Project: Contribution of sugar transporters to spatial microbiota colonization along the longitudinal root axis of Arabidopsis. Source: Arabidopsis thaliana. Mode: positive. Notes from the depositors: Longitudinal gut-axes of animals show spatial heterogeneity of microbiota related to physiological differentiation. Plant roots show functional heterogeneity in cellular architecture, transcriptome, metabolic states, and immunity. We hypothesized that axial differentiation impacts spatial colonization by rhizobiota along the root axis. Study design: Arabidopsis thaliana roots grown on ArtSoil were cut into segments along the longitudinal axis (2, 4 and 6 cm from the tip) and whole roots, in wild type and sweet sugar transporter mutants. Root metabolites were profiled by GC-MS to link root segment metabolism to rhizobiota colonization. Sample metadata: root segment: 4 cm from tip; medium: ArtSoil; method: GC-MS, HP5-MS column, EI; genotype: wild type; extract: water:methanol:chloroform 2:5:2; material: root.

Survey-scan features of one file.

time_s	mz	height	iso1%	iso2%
899	225.052	7.8e3	23	-
899	170.072	7.8e3	-	-
899	183.047	7.5e3	21	30
899	486.183	7.5e3	42	52
899	177.072	6.5e3	-	-
899	109.029	6.4e3	-	-
899	72.039	6.3e3	-	-
899	230.111	6.1e3	-	-
899	379.159	6.1e3	33	-
899	318.143	6.0e3	-	-
899	255.085	5.5e3	29	-
899	171.077	5.4e3	-	-
899	169.010	5.2e3	-	-
899	111.027	5.2e3	-	-
899	175.059	5.2e3	-	-
899	101.007	5.1e3	-	-
899	216.095	5.0e3	-	-
899	61.011	4.7e3	-	-
899	263.066	4.7e3	-	-
899	99.027	4.5e3	-	-
899	201.097	4.5e3	-	-
899	91.055	4.4e3	-	-
899	237.050	4.1e3	-	-
899	116.028	4.0e3	-	-
899	64.960	4.0e3	-	-
899	145.064	3.8e3	-	-
899	115.013	3.7e3	-	-
899	267.077	3.6e3	-	-
899	251.065	3.5e3	-	-
899	137.007	3.4e3	-	-
899	200.103	3.3e3	-	-
899	277.144	3.2e3	-	-
899	246.108	3.2e3	-	-
899	308.136	3.1e3	-	-
899	93.992	3.1e3	-	-
899	209.024	3.0e3	-	-
899	128.063	3.0e3	-	-
899	139.056	3.0e3	-	-
899	307.136	8.3e3	-	-
899	135.005	8.3e3	-	-
899	273.108	3.6e3	-	-
899	115.054	3.1e3	-	-
900	401.984	3.5e3	-	-
900	207.032	2.7e4	22	16
900	460.950	1.6e4	42	34
900	326.965	1.4e4	27	21
900	267.000	1.2e4	-	-
900	400.986	9.6e3	36	-
900	324.986	9.3e3	33	-
900	399.003	8.6e3	38	-
900	458.968	6.6e3	42	-
900	532.987	5.5e3	52	45
900	299.061	3.6e3	27	16
900	248.988	3.5e3	-	-
900	267.999	3.1e3	-	-
901	295.100	8.5e3	32	19
901	474.999	8.2e3	51	37
903	117.038	3.5e3	-	-
903	217.099	1.1e4	-	-
904	319.154	3.1e3	35	18
909	227.098	2.1e4	22	-
909	353.114	1.2e4	22	-
909	189.086	4.9e3	-	-
909	117.038	4.2e3	-	-
909	285.113	4.0e3	28	-
909	354.115	3.3e3	-	-
909	205.106	1.4e4	-	-
909	375.161	5.5e3	30	14
910	221.083	3.4e3	-	-
910	133.030	3.1e3	-	-
912	292.131	7.6e3	-	-
912	319.153	5.5e3	27	18
912	333.135	7.8e3	37	18
913	189.075	1.4e4	21	-
913	117.036	6.1e3	-	-
913	305.138	4.7e3	-	-
913	435.185	3.3e3	38	26
913	129.070	6.2e3	-	-
913	133.014	5.0e3	-	-
913	133.045	4.7e3	-	-
913	129.036	4.0e3	-	-
913	143.053	3.5e3	-	-
914	200.109	4.1e3	-	-
916	201.081	5.0e3	19	-
916	117.071	4.6e3	-	-
916	291.129	7.6e3	-	-
916	157.101	4.2e3	19	-
919	293.191	2.5e4	23	7
919	237.127	4.7e3	22	-
920	117.036	1.1e4	13	8
920	129.038	6.7e3	-	-
920	311.237	3.3e3	-	-
921	447.148	3.1e3	42	23
922	327.111	4.7e3	25	-
922	384.132	3.1e3	36	-
922	374.158	5.0e3	40	19
922	259.114	4.1e3	22	-
922	129.044	3.9e3	-	-
922	189.086	3.3e3	-	-
923	174.110	4.3e3	-	-
923	230.112	3.0e3	-	-
923	204.098	2.3e4	-	-
925	189.075	3.0e4	22	-
925	149.053	2.6e4	-	-
925	359.150	2.2e4	33	18
925	277.145	1.9e4	-	-
925	191.089	1.3e4	21	-
925	131.035	1.3e4	16	-
925	291.123	7.0e3	-	-
925	245.101	5.9e3	25	26
925	405.174	4.8e3	-	-
925	423.185	4.7e3	44	22
925	406.180	4.6e3	-	-
925	102.048	4.1e3	-	-
925	220.097	4.0e3	-	-
925	279.139	3.5e3	-	-
925	231.096	3.4e3	-	-
926	433.169	2.7e4	41	-
926	157.067	2.7e4	14	7
926	129.071	2.3e4	-	-
926	117.037	1.9e4	10	-
926	103.057	1.8e4	13	-
926	331.155	1.7e4	32	-
926	435.180	1.6e4	40	19
926	143.052	1.3e4	12	10
926	229.106	1.2e4	-	-
926	133.014	1.1e4	-	-
926	133.046	1.1e4	-	-
926	345.135	8.7e3	33	21
926	89.041	6.3e3	-	-
926	278.145	5.3e3	-	-
926	523.217	4.4e3	50	36
926	169.067	4.3e3	-	-
926	379.158	4.0e3	37	23
926	407.171	3.4e3	44	-
926	150.053	3.3e3	-	-
926	343.119	3.2e3	-	-
926	230.109	3.4e3	-	-
927	297.132	2.2e4	28	11
928	221.083	2.1e4	23	13
928	295.101	1.0e4	30	-
928	281.050	1.0e4	24	18
928	207.032	9.6e3	20	-
928	369.119	5.3e3	34	-
928	355.066	3.4e3	36	22
928	140.031	6.4e3	-	-
929	246.111	3.4e3	-	-
929	290.100	3.0e3	-	-
930	109.101	6.4e3	-	-
930	172.093	6.1e3	-	-
930	241.158	4.9e3	-	-
931	201.129	2.9e4	18	-
931	143.052	2.5e4	15	-
931	185.098	2.4e4	16	-
931	76.027	2.3e4	-	-
931	69.069	2.2e4	-	-
931	285.222	2.1e4	22	-
931	95.085	1.9e4	14	-
931	133.063	1.8e4	-	-
931	61.011	1.7e4	-	-
931	67.054	1.7e4	-	-
931	77.023	1.6e4	-	-
931	98.072	1.5e4	-	-
931	171.083	1.4e4	-	-
931	83.085	1.4e4	-	-
931	269.190	1.4e4	21	-
931	72.039	1.2e4	-	-
931	187.113	1.1e4	-	-
931	257.190	1.1e4	-	-
931	269.260	1.1e4	24	-
931	159.083	9.0e3	19	8
931	111.080	8.9e3	-	-
931	271.205	8.0e3	24	8
931	97.064	7.8e3	-	-
931	69.031	7.7e3	-	-
931	97.099	7.7e3	-	-
931	215.144	7.2e3	-	-
931	85.048	7.2e3	-	-
931	173.097	6.7e3	-	-
931	109.100	6.1e3	-	-
931	99.064	6.1e3	-	-
931	93.069	5.7e3	-	-
931	241.160	5.4e3	-	-
931	199.113	5.4e3	18	-
931	195.172	5.1e3	-	-
931	112.087	5.0e3	-	-
931	105.037	4.9e3	-	-
931	283.207	4.6e3	-	-
931	83.050	4.6e3	-	-
931	216.086	4.4e3	-	-
931	111.111	4.1e3	-	-
931	91.054	3.8e3	-	-
931	188.117	3.6e3	-	-
931	121.100	3.6e3	-	-
931	71.085	3.6e3	-	-
931	107.084	3.5e3	-	-
931	135.116	3.3e3	-	-
931	70.075	3.0e3	-	-
931	81.069	1.8e4	-	-
931	116.029	1.5e4	-	-
931	229.159	1.1e4	-	-
931	227.144	8.4e3	18	-
931	89.041	7.1e3	13	-
931	84.056	7.1e3	-	-
931	213.129	6.1e3	-	-
931	157.068	6.0e3	-	-
931	299.238	6.0e3	30	-
931	255.174	3.6e3	-	-
931	244.175	3.5e3	-	-
931	230.161	3.3e3	-	-
931	101.006	3.2e3	-	-
931	86.053	3.2e3	-	-
931	312.244	3.0e3	-	-
931	204.098	1.4e4	-	-
931	271.116	8.7e3	30	15
931	191.090	6.3e3	17	-
931	189.077	5.7e3	24	-
931	205.102	4.5e3	-	-
931	332.160	3.5e3	-	-
931	231.090	3.2e3	-	-
931	169.067	1.3e4	14	-
931	243.120	1.1e4	24	-
931	103.056	5.2e3	-	-
935	333.136	2.1e4	29	15
935	292.132	1.7e4	32	-
935	205.105	5.7e3	-	-
935	359.151	3.6e3	36	29
935	435.181	3.3e3	34	-
935	305.139	1.4e4	32	23
935	319.155	1.1e4	33	-
935	318.148	3.6e3	-	-
935	433.171	3.4e3	44	-
936	234.033	4.0e3	22	-
938	146.062	6.2e3	-	-
940	143.038	9.0e3	-	-
940	144.044	7.6e3	-	-
940	232.079	5.1e3	27	-
940	366.117	4.6e3	30	-
940	305.129	4.2e3	-	-
940	174.073	3.6e3	-	-
940	89.040	3.4e3	-	-
940	116.050	3.0e3	-	-
944	117.046	6.4e3	13	-
947	207.033	3.7e3	-	-
948	143.053	3.0e3	-	-
948	333.136	1.6e4	32	18
948	292.132	6.6e3	-	-
948	117.040	6.0e3	-	-
948	305.138	3.8e3	-	-
948	193.068	3.1e3	14	-
949	69.069	4.4e3	-	-
949	67.054	3.1e3	-	-
949	122.096	5.7e3	-	-
949	136.112	4.4e3	-	-
949	80.046	3.0e3	-	-
950	189.086	2.5e4	18	-
950	100.023	1.2e4	-	-
950	359.137	1.1e4	36	18
950	374.160	9.2e3	31	17
950	173.059	5.0e3	-	-
950	131.036	6.7e3	-	-
950	101.050	5.1e3	-	-
950	261.115	5.2e3	-	-
952	117.038	7.7e3	17	27
952	131.063	1.7e4	-	-
952	257.108	1.5e4	-	-
952	232.114	1.1e4	-	-
952	171.056	1.1e4	-	-
952	84.027	1.0e4	-	-
952	170.045	9.6e3	-	-
952	185.068	7.6e3	-	-
952	188.086	7.3e3	-	-
952	116.051	6.7e3	-	-
952	216.084	6.4e3	-	-
952	101.039	5.0e3	-	-
952	114.035	4.9e3	-	-
952	143.054	4.9e3	-	-
952	145.049	4.7e3	-	-
952	156.033	4.4e3	-	-
952	215.090	4.1e3	-	-
952	230.100	3.8e3	-	-
952	200.062	3.5e3	-	-
952	155.059	3.1e3	-	-
952	74.047	2.6e4	-	-
952	130.064	2.3e4	-	-
952	202.068	2.0e4	22	-
952	186.070	1.7e4	-	-
952	158.058	1.6e4	-	-
952	102.045	1.4e4	-	-
952	132.058	1.1e4	-	-
952	213.083	1.1e4	-	-
952	128.050	9.7e3	-	-
952	89.039	8.6e3	-	-
952	142.056	8.4e3	-	-
952	77.030	7.6e3	-	-
952	115.049	7.5e3	-	-
952	78.031	5.9e3	-	-
952	127.038	5.6e3	-	-
952	174.058	4.9e3	-	-
952	133.046	4.9e3	-	-
952	184.054	4.8e3	-	-
952	187.071	4.7e3	-	-
952	241.080	4.7e3	-	-
952	144.044	4.4e3	-	-
952	63.022	4.1e3	-	-
952	153.044	3.7e3	-	-
952	229.079	3.6e3	-	-
952	126.030	3.6e3	-	-
952	214.083	3.0e3	-	-
952	146.054	3.0e3	-	-
953	437.199	4.3e3	42	26
953	383.150	4.7e3	32	23
954	290.122	6.0e3	-	-
954	207.037	3.2e3	-	-
955	218.105	2.8e4	-	-
955	146.061	4.8e3	-	-
955	308.148	9.8e3	25	11
955	219.104	7.3e3	-	-
956	169.067	9.1e3	17	-
956	243.118	7.3e3	-	-
956	271.116	6.9e3	-	-
956	147.173	4.0e3	-	-
956	229.104	3.0e3	-	-
956	338.133	3.4e3	-	-
956	323.118	3.3e3	-	-
958	322.126	5.8e3	-	-
958	262.085	3.4e3	-	-
958	78.025	5.2e3	-	-
958	307.152	3.5e3	-	-
959	103.056	8.7e3	-	-
959	205.104	1.1e4	-	-
959	319.155	9.4e3	34	-
959	129.069	9.2e3	-	-
959	306.146	3.0e3	-	-
959	331.155	6.6e3	-	-
959	133.014	4.7e3	-	-
959	133.046	4.3e3	-	-
959	157.067	4.1e3	-	-
959	204.099	2.5e4	-	-
959	169.067	1.6e4	13	9
959	271.116	1.3e4	21	-
959	243.120	1.1e4	23	-
959	191.091	8.3e3	-	-
959	305.140	4.3e3	-	-
959	221.083	3.9e3	-	-
959	332.161	3.3e3	-	-
960	127.024	3.1e3	-	-
966	245.103	4.1e3	-	-
967	205.098	1.7e4	-	-
967	161.080	4.5e3	-	-
967	307.289	3.9e3	-	-
967	393.173	2.6e4	35	21
967	131.035	2.3e4	16	-
967	189.075	1.4e4	-	-
967	293.136	1.4e4	30	-
967	143.051	1.4e4	13	-
967	419.187	1.4e4	36	20
967	343.154	1.4e4	35	-
967	612.294	8.7e3	49	32
967	206.096	6.9e3	-	-
967	190.080	6.5e3	-	-
967	215.090	6.1e3	-	-
967	230.112	5.9e3	-	-
967	150.052	5.4e3	-	-
967	417.172	5.3e3	40	-
967	304.131	5.2e3	-	-
967	345.144	4.5e3	24	-
967	151.040	3.8e3	-	-
967	456.183	3.5e3	45	30
967	81.034	3.4e3	-	-
967	331.150	3.3e3	-	-
967	69.029	3.2e3	-	-
967	392.166	3.0e3	-	-
967	222.084	1.4e4	-	-
967	243.121	1.3e4	25	-
967	157.066	9.3e3	-	-
967	177.074	7.7e3	18	9
967	317.137	6.0e3	-	-
967	441.159	5.4e3	41	25
967	203.088	5.3e3	-	-
967	271.116	4.2e3	22	-
967	309.138	3.9e3	-	-
967	244.120	3.5e3	-	-
967	175.057	3.0e3	-	-
968	232.114	2.2e4	22	-
968	415.034	1.8e4	41	30
968	358.116	1.7e4	-	-
968	223.081	8.0e3	-	-
968	359.129	4.6e3	-	-
968	208.033	4.5e3	-	-
968	209.028	3.4e3	-	-
968	339.036	3.4e3	38	-
968	475.003	3.4e3	45	-
968	518.938	3.0e3	53	40
969	429.086	2.8e4	42	29
969	341.017	2.7e4	31	22
969	207.033	2.3e4	-	-
969	503.104	2.1e4	46	33
969	400.985	1.3e4	41	29
969	267.000	1.1e4	-	-
